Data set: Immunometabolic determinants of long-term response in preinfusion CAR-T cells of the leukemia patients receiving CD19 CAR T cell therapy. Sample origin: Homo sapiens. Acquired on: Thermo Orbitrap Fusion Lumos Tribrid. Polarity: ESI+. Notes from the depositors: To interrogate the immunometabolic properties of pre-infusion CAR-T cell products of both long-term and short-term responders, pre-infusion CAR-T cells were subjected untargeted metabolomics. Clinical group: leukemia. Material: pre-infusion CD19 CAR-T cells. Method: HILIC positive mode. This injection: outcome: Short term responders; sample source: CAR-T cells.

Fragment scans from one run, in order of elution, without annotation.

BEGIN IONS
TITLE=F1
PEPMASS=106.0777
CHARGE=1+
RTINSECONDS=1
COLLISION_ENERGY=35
65.0386 6
91.0543 100
106.0778 8
END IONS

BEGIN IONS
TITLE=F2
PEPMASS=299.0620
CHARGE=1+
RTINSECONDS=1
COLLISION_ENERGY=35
59.9960 2
60.0248 2
73.0466 22
75.0435 4
91.0571 16
104.0557 2
191.9246 2
225.0426 8
227.0397 8
265.0194 8
266.9988 28
267.0170 9
267.9987 4
268.9961 36
281.0508 46
282.0512 3
283.0299 35
283.0481 46
285.0274 39
299.0615 100
END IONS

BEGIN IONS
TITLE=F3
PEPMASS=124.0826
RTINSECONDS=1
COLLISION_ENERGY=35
82.0524 45
83.0239 23
83.0558 100
83.0602 57
END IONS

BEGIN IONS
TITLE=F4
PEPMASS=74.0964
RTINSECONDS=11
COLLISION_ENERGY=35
56.0493 1
74.0963 100
END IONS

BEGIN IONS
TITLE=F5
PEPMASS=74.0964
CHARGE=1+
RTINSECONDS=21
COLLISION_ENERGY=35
53.0134 1
74.0964 100
END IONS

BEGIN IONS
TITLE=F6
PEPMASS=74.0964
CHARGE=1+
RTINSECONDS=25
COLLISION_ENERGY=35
53.0134 1
74.0964 100
END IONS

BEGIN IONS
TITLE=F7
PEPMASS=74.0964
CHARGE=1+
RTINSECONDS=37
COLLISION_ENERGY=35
56.0494 1
74.0964 100
END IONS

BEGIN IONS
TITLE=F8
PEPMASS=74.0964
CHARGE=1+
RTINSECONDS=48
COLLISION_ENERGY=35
53.0134 1
74.0964 100
END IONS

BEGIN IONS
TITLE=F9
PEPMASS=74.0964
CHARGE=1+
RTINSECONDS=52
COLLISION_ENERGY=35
53.0134 1
74.0963 100
END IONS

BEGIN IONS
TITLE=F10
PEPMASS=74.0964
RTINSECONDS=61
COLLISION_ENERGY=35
53.0134 1
74.0963 100
END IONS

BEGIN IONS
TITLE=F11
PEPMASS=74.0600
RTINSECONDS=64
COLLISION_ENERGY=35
53.0134 1
74.0600 100
END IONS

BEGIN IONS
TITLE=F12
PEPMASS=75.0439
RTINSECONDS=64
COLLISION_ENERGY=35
53.0134 11
75.0439 100
END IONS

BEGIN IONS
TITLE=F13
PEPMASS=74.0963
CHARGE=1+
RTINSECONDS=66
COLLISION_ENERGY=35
74.0601 49
74.0964 100
END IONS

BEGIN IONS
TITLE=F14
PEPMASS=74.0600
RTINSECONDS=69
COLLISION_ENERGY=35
74.0600 35
74.0963 100
END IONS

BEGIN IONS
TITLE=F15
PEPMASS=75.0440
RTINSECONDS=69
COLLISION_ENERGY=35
53.0134 26
75.0439 100
END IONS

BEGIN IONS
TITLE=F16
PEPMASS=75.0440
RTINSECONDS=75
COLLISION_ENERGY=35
53.0133 69
58.0286 42
75.0440 100
END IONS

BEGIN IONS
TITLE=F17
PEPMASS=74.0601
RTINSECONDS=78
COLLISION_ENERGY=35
56.0495 10
74.0601 100
END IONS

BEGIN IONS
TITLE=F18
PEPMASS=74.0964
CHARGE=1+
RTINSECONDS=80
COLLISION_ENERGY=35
56.0494 1
74.0963 100
END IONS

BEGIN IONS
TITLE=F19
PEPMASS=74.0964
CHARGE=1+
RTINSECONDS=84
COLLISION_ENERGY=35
56.0494 1
74.0963 100
END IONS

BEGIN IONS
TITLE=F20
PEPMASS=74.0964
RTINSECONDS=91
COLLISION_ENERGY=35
74.0600 1
74.0963 100
END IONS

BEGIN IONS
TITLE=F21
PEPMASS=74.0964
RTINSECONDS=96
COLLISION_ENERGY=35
74.0601 1
74.0964 100
END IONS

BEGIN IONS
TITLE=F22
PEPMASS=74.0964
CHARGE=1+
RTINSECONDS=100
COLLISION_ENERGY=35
53.0134 1
56.0495 1
74.0964 100
END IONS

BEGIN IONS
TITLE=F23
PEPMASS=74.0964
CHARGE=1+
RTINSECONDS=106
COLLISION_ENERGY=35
74.0600 1
74.0963 100
END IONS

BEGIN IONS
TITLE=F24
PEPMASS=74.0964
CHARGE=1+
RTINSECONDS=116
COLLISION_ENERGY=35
53.0134 1
74.0964 100
END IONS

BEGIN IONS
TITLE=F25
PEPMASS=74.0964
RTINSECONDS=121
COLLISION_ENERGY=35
53.0134 1
74.0964 100
END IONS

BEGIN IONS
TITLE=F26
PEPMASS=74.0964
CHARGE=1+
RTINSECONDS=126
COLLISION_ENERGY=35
74.0601 1
74.0965 100
END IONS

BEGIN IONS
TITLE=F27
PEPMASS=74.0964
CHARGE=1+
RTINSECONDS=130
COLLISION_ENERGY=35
74.0600 1
74.0963 100
END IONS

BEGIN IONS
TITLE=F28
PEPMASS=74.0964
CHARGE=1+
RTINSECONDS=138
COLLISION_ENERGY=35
53.0134 1
74.0964 100
END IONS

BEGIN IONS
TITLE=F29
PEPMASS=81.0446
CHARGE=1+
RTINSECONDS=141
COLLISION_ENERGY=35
53.0386 6
54.0338 100
62.0886 3
79.0541 10
81.0446 54
END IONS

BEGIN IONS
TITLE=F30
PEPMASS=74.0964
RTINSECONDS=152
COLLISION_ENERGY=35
56.0494 1
74.0963 100
END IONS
